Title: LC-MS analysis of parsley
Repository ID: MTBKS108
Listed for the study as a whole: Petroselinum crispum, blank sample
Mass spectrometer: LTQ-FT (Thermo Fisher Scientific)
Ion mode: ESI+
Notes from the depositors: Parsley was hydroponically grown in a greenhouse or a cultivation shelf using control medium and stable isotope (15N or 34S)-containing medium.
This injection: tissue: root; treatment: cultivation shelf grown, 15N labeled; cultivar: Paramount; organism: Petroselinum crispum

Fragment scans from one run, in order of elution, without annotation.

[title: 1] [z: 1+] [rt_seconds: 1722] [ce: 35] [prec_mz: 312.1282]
#MZ	Abund
276.9037	100
266.0844	2
259.0558	5
248.8682	12
231.0222	26
104.9545	3

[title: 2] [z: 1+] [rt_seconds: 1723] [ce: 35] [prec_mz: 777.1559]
#MZ	Abund
759.3085	9
758.4810	4
701.3870	18
700.4169	4
683.1871	3
647.2956	100
646.4402	28
629.3310	3
577.2883	2
571.2554	42
570.2560	6
559.2946	5
553.2100	2
543.2690	3
517.3213	3

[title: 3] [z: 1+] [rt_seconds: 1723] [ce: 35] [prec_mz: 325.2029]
#MZ	Abund
307.2238	100
269.2094	3
268.2323	5
267.1419	3
253.1087	30
249.1391	11
235.0637	43
176.9894	6
157.1209	4

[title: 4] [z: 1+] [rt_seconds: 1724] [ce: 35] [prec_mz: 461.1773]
#MZ	Abund
443.3517	3
314.1299	10
167.0508	100
166.0175	2

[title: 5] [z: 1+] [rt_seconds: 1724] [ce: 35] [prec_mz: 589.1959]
#MZ	Abund
572.6462	11
571.3408	100
570.5711	37
553.5353	22
552.4186	22
550.8679	8
546.7205	42
545.7266	7
545.0290	30
543.1212	25
541.7314	8
535.3423	36
525.8243	92
514.6932	9
513.5314	14
499.3879	57
494.8868	24
483.9821	9
480.3934	16
467.1639	25
459.1902	26
457.4538	26
455.4218	12
441.3575	44
413.4009	23
389.1570	38
387.3339	33
328.9747	11
302.1638	6
295.0938	10
292.8753	9
279.2842	11
274.1297	28
269.9397	31
253.1242	12
212.1558	31

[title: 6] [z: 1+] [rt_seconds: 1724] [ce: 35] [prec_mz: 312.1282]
#MZ	Abund
276.8640	100
259.1187	6
249.1069	8
230.9677	26
126.9307	2
105.0517	3

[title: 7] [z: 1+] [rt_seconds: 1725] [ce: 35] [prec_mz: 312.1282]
#MZ	Abund
277.9348	15
276.8934	100
259.0748	7
248.9676	12
232.0330	3
230.9805	29
183.0824	12
165.1092	2
127.0233	2
104.9178	3

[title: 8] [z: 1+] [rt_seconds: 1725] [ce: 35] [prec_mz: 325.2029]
#MZ	Abund
307.2248	100
269.2533	5
268.1719	8
267.2348	5
253.2167	23
249.1325	17
235.1296	39
177.1219	7
157.1064	6
149.0333	2

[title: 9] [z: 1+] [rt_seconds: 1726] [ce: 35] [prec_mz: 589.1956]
#MZ	Abund
580.5623	30
571.2089	100
553.3914	38
548.1849	54
544.7011	26
543.0334	35
540.2281	58
491.4564	13
488.5627	26
486.0723	25
473.6710	21
472.4211	11
469.3156	11
459.3920	57
444.9734	12
442.7604	48
441.9830	18
441.2130	25
428.0524	13
423.2972	27
412.0159	18
401.0389	11
399.9431	10
389.3987	46
382.3729	28
353.2620	25
350.8396	16
337.2190	23
319.2355	16
266.9387	12
256.0427	29
248.2076	58
243.0587	35
231.0468	14
210.8355	14
179.0728	13

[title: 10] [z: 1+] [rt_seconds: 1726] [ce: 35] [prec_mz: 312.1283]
#MZ	Abund
276.8982	100
259.1698	6
249.0904	9
230.9747	25
104.9913	2

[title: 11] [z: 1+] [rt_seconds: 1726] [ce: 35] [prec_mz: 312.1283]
#MZ	Abund
278.0177	14
276.9066	100
259.0732	6
248.9415	12
232.0334	3
230.9913	27
183.0417	15
165.1165	3
127.0768	2
105.0310	4

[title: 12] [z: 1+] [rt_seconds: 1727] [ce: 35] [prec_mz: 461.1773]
#MZ	Abund
314.1140	5
166.9924	100

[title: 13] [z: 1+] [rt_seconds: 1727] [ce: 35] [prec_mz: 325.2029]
#MZ	Abund
307.2415	100
269.2109	6
268.2361	9
267.1405	5
253.2307	17
249.1318	21
235.0984	34
177.0211	9
157.0549	8

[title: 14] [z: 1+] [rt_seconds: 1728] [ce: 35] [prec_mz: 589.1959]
#MZ	Abund
579.8198	14
571.3415	100
566.4875	50
562.3112	67
559.2519	32
553.1344	7
544.8828	66
525.1472	27
515.9156	23
511.3837	8
503.2919	18
496.8663	14
490.5388	28
473.2078	19
467.3228	20
459.1415	10
455.5269	48
442.3869	42
441.2649	18
425.3434	26
423.1628	60
413.3065	8
411.8553	19
405.0223	12
402.3964	15
391.1439	12
389.1724	14
372.2811	30
339.8880	15
337.2001	8
295.0244	20
278.2888	25
243.1349	10
228.9892	6
214.2038	9
203.0024	15

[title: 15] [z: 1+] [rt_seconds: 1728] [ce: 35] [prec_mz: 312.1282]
#MZ	Abund
276.8774	100
259.0740	6
248.9324	13
230.9372	25
104.9251	3

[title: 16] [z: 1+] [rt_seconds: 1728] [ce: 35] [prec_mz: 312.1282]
#MZ	Abund
278.0366	16
276.9808	100
276.3215	16
259.1317	7
248.9534	13
232.0542	3
231.0169	30
183.0621	20
165.1256	5
126.9768	2
104.9992	3

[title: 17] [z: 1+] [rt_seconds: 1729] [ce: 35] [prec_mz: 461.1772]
#MZ	Abund
314.1641	4
167.1101	100

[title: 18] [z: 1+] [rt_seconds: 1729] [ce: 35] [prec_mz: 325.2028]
#MZ	Abund
307.1821	100
269.2068	8
268.2192	14
267.2209	6
253.1237	17
249.1614	22
235.1429	37
177.0448	11
157.1248	8
149.1968	3

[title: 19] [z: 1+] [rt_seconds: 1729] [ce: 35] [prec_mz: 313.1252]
#MZ	Abund
277.9252	13
276.9289	100
259.1852	6
248.9194	12
232.1272	2
231.0165	28
183.0465	16
165.0524	3
104.9996	3

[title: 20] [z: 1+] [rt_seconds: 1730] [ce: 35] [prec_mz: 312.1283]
#MZ	Abund
276.8571	100
259.0631	6
249.0152	8
231.1058	22
104.9909	3

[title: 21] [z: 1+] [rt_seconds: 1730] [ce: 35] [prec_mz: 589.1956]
#MZ	Abund
571.3174	90
570.3158	95
563.6630	29
553.3315	35
544.8468	35
543.2866	12
531.1658	11
528.7911	26
525.0833	23
501.3693	8
498.2364	27
496.5440	25
486.3237	36
482.1023	23
473.1682	28
467.3361	27
459.1581	10
447.3477	59
442.2947	74
441.4148	100
427.3613	25
425.3818	22
423.0327	14
422.4203	15
418.0687	49
390.4706	25
382.7994	10
379.3116	9
365.3723	23
354.9585	18
337.2228	29
305.2220	46
277.0890	15
233.0437	50
221.0952	17
207.2079	11

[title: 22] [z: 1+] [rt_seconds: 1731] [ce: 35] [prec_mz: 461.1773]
#MZ	Abund
314.1784	3
167.0402	100

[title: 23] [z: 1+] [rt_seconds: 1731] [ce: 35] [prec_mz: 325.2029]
#MZ	Abund
307.2144	100
269.2191	9
268.1761	17
267.1331	6
253.1350	17
249.1902	25
235.1418	35
177.1068	11
157.0881	8
149.1043	4

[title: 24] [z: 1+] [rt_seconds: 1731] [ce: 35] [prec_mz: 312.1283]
#MZ	Abund
276.9084	100
259.1239	6
248.9584	9
231.0126	23
127.0510	2
104.9472	3

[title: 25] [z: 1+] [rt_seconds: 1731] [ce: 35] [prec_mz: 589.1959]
#MZ	Abund
571.2726	100
570.2659	16
566.3610	19
559.2971	8
555.4619	7
553.1912	23
551.2386	34
545.6207	14
522.6566	28
519.8000	4
517.5221	8
505.4595	11
499.0943	9
494.3337	5
485.1956	11
464.2910	13
459.2278	33
442.2923	16
441.2839	5
427.3853	24
423.3140	27
413.0533	10
411.1704	5
409.3429	7
407.4197	13
405.3748	29
400.9196	12
389.1965	6
388.2950	5
376.2294	16
343.2064	6
294.9131	14
293.1473	11
276.8641	7
262.2951	4
261.0332	14

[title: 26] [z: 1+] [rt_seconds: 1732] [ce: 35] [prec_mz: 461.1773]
#MZ	Abund
443.2765	2
314.2326	5
168.1199	5
167.0494	100

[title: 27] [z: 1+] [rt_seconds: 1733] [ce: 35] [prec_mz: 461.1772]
#MZ	Abund
167.0072	100

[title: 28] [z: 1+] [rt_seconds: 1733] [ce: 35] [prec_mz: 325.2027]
#MZ	Abund
307.2048	100
269.2654	12
268.2102	29
267.1647	6
253.2242	17
249.1387	24
235.1375	40
177.1028	12
157.0780	7
149.1140	4

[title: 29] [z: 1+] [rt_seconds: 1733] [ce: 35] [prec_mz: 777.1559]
#MZ	Abund
759.4050	8
758.4948	3
701.3271	14
700.4083	4
683.2553	3
647.2460	100
646.2495	17
629.4306	3
577.3795	2
571.2623	36
570.4565	10
559.2602	4
558.6518	2
553.2485	3

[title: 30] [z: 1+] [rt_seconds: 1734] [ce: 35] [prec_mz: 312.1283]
#MZ	Abund
276.9221	100
259.0155	4
249.0159	8
248.2213	2
230.9586	26
105.0424	3
